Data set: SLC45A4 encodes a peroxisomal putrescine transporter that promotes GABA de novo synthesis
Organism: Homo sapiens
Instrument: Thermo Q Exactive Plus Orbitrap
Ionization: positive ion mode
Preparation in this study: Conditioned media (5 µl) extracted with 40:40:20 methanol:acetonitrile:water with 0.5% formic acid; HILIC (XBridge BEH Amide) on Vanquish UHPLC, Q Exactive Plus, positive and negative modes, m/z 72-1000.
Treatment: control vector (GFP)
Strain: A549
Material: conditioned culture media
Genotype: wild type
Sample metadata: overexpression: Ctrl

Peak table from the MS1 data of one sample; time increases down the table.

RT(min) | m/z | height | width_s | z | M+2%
8.44 | 184.046 | 4.6e4 | 51 | - | -
8.45 | 319.039 | 6.7e4 | 10 | - | -
8.45 | 451.288 | 3.9e4 | 7 | - | -
8.45 | 323.197 | 3.9e4 | 25 | - | -
8.46 | 185.165 | 4.2e4 | 68 | - | -
8.46 | 224.121 | 3.9e4 | 4 | - | -
8.47 | 310.222 | 4.2e4 | 20 | - | -
8.48 | 131.082 | 3.7e4 | 22 | - | -
8.49 | 217.106 | 1.1e5 | 10 | - | -
8.49 | 228.983 | 6.2e4 | 28 | - | -
8.49 | 226.144 | 6.0e4 | 630 | - | -
8.49 | 564.359 | 4.2e4 | 41 | - | -
8.49 | 309.217 | 4.2e4 | 48 | - | -
8.49 | 322.213 | 3.9e4 | 20 | - | -
8.49 | 247.004 | 3.9e4 | 22 | - | -
8.49 | 174.128 | 3.7e4 | 8 | - | -
8.50 | 180.978 | 4.2e4 | 25 | - | -
8.50 | 473.301 | 3.9e4 | 3 | - | -
8.55 | 153.209 | 4.5e4 | 58 | - | -
8.58 | 481.317 | 4.1e4 | 11 | - | -
8.59 | 127.123 | 5.9e4 | 83 | - | -
8.59 | 460.276 | 4.7e4 | 64 | - | -
8.60 | 76.076 | 4.4e4 | 56 | - | -
8.61 | 226.165 | 4.5e4 | 113 | - | -
8.61 | 184.889 | 8.5e4 | 33 | - | -
8.61 | 680.442 | 4.2e4 | 30 | - | -
8.61 | 131.056 | 3.9e4 | 31 | - | -
8.62 | 150.113 | 4.1e4 | 4 | - | -
8.62 | 213.160 | 4.0e4 | 75 | - | -
8.62 | 168.946 | 4.0e4 | 31 | - | -
8.62 | 144.928 | 7.3e4 | 31 | - | -
8.62 | 195.114 | 6.4e4 | 6 | - | -
8.62 | 116.090 | 4.8e4 | 135 | - | -
8.62 | 280.954 | 4.6e4 | 30 | - | -
8.63 | 160.181 | 4.3e4 | 56 | - | -
8.63 | 252.189 | 4.0e4 | 9 | - | -
8.63 | 275.110 | 3.8e4 | 33 | - | -
8.66 | 317.209 | 5.4e4 | 110 | - | -
8.67 | 163.907 | 3.8e4 | 5 | - | -
8.67 | 139.012 | 3.9e4 | 11 | - | -
8.69 | 355.233 | 4.0e4 | 23 | - | -
8.70 | 540.330 | 3.8e4 | 5 | - | -
8.70 | 224.121 | 3.8e4 | 2 | - | -
8.73 | 87.067 | 6.9e4 | 68 | - | -
8.73 | 209.078 | 5.1e4 | 42 | - | -
8.73 | 72.082 | 5.1e4 | 75 | - | -
8.73 | 194.147 | 4.2e4 | 9 | - | -
8.73 | 99.045 | 4.1e4 | 49 | - | -
8.74 | 108.056 | 3.9e4 | 30 | - | -
8.74 | 379.076 | 5.6e4 | 7 | - | -
8.75 | 355.042 | 3.8e4 | 4 | - | -
8.75 | 110.072 | 1.6e5 | 38 | - | -
8.75 | 207.998 | 6.3e4 | 8 | - | -
8.75 | 373.016 | 4.2e4 | 3 | - | -
8.75 | 164.092 | 4.0e4 | 16 | - | -
8.76 | 252.171 | 7.1e4 | 20 | - | -
8.76 | 339.077 | 5.7e4 | 6 | - | -
8.76 | 131.034 | 4.2e4 | 5 | - | -
8.76 | 224.018 | 3.7e4 | 5 | - | -
8.77 | 313.931 | 1.1e5 | 10 | - | -
8.77 | 221.139 | 9.6e4 | 155 | - | -
8.77 | 143.118 | 6.6e4 | 89 | - | -
8.77 | 333.060 | 5.8e4 | 4 | - | -
8.77 | 153.077 | 5.7e4 | 10 | - | -
8.77 | 227.034 | 5.3e4 | 8 | - | -
8.77 | 169.058 | 4.8e4 | 7 | - | -
8.77 | 188.092 | 4.6e4 | 32 | - | -
8.77 | 120.102 | 4.3e4 | 62 | - | -
8.77 | 206.129 | 4.1e4 | 54 | - | -
8.77 | 446.260 | 4.0e4 | 27 | - | -
8.77 | 460.985 | 3.8e4 | 2 | - | -
8.77 | 158.067 | 3.7e4 | 9 | - | -
8.77 | 214.006 | 1.8e5 | 10 | - | -
8.77 | 291.950 | 1.4e5 | 7 | - | -
8.77 | 171.076 | 9.5e4 | 8 | - | -
8.77 | 140.057 | 5.3e4 | 40 | - | -
8.77 | 180.049 | 5.3e4 | 13 | - | -
8.77 | 119.086 | 4.9e4 | 2 | - | -
8.77 | 240.180 | 4.8e4 | 89 | - | -
8.77 | 268.010 | 3.9e4 | 6 | - | -
8.78 | 383.041 | 1.0e5 | 6 | - | -
8.78 | 170.042 | 6.5e4 | 7 | - | -
8.78 | 117.066 | 6.3e4 | 23 | - | -
8.78 | 394.087 | 4.8e4 | 8 | - | -
8.78 | 150.112 | 4.3e4 | 4 | - | -
8.78 | 261.131 | 4.2e4 | 51 | - | -
8.78 | 392.288 | 4.0e4 | 26 | - | -
8.78 | 89.048 | 4.0e4 | 28 | - | -
8.78 | 123.081 | 3.9e4 | 19 | - | -
8.78 | 181.139 | 4.5e4 | 4 | - | -
8.79 | 158.137 | 1.8e5 | 166 | - | -
8.79 | 111.017 | 6.4e4 | 74 | - | -
8.79 | 386.238 | 4.7e4 | 78 | - | -
8.80 | 155.081 | 3.8e4 | 18 | - | -
8.81 | 100.087 | 6.7e4 | 97 | - | -
8.81 | 176.997 | 6.1e4 | 65 | - | -
8.81 | 217.107 | 1.2e5 | 19 | - | -
8.81 | 173.129 | 4.3e4 | 109 | - | -
8.81 | 108.056 | 3.8e4 | 14 | - | -
8.81 | 128.107 | 3.7e4 | 13 | - | -
